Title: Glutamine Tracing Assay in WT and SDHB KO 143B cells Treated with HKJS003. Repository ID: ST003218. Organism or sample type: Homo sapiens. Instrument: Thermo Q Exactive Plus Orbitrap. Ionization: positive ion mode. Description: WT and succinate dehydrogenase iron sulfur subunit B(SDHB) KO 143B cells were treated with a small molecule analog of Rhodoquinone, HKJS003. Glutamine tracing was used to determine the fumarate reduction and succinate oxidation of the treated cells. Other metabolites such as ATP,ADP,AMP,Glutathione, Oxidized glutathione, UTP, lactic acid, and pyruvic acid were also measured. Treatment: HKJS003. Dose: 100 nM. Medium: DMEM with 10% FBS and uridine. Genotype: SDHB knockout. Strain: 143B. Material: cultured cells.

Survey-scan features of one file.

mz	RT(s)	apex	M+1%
115.123	757	8.6e5	-
83.061	757	5.2e5	-
74.097	758	2.5e7	0
139.123	758	1.1e6	-
137.077	758	5.8e5	-
138.068	758	5.0e5	-
84.081	760	1.0e6	-
137.071	761	7.5e7	7
123.041	763	1.1e6	-
137.076	765	5.2e5	-
88.076	768	4.5e6	-
74.097	774	2.3e7	-
100.113	774	7.1e5	-
175.119	776	2.4e7	7
197.101	776	7.5e5	9
90.092	780	7.9e5	-
88.076	781	4.5e6	-
74.097	784	2.2e7	0
139.123	789	1.1e6	-
74.097	790	2.3e7	0
72.081	790	1.1e6	-
123.041	791	1.1e6	-
111.092	802	6.9e5	-
88.076	803	4.5e6	-
111.092	810	7.3e5	-
123.041	812	1.1e6	-
100.113	815	6.8e5	-
74.061	815	4.4e5	-
128.954	816	5.7e5	-
88.076	819	4.7e6	-
90.092	823	9.1e5	-
88.076	826	4.8e6	-
146.165	826	9.5e5	-
74.097	831	2.3e7	0
90.092	831	8.7e5	-
123.041	832	1.1e6	-
88.076	839	4.6e6	-
74.097	848	2.1e7	-
123.041	850	1.1e6	-
90.092	857	9.8e5	-
111.092	857	7.0e5	-
74.097	858	2.4e7	-
146.165	858	1.0e6	-
128.954	858	7.5e5	-
114.092	858	6.3e5	-
123.041	860	1.2e6	-
88.076	863	4.9e6	-
100.113	863	7.1e5	-
74.097	873	2.2e7	-
88.076	876	4.8e6	-
111.092	877	7.4e5	-
154.087	884	7.6e5	-
123.041	889	1.1e6	-
88.076	890	5.0e6	-
111.092	890	8.5e5	-
74.097	892	2.7e7	-
146.165	892	1.1e6	-
128.954	902	7.0e5	-
90.092	908	9.3e5	-
146.165	909	1.0e6	-
158.165	910	9.4e5	10
74.061	913	5.0e5	-
123.041	916	1.2e6	-
74.097	921	2.3e7	0
123.041	922	1.2e6	-
74.097	923	2.5e7	-
88.076	926	5.2e6	-
90.092	926	1.0e6	-
111.092	926	8.7e5	-
146.165	932	1.0e6	-
74.097	934	2.6e7	-
90.092	934	9.9e5	-
123.041	942	1.1e6	-
74.061	942	5.0e5	-
74.097	950	2.6e7	-
90.092	954	1.0e6	-
111.092	955	8.7e5	-
123.041	957	1.2e6	-
74.097	961	2.4e7	-
123.041	967	1.2e6	-
74.097	970	2.4e7	-
111.092	970	8.7e5	-
72.082	976	1.5e6	-
74.061	984	4.9e5	-
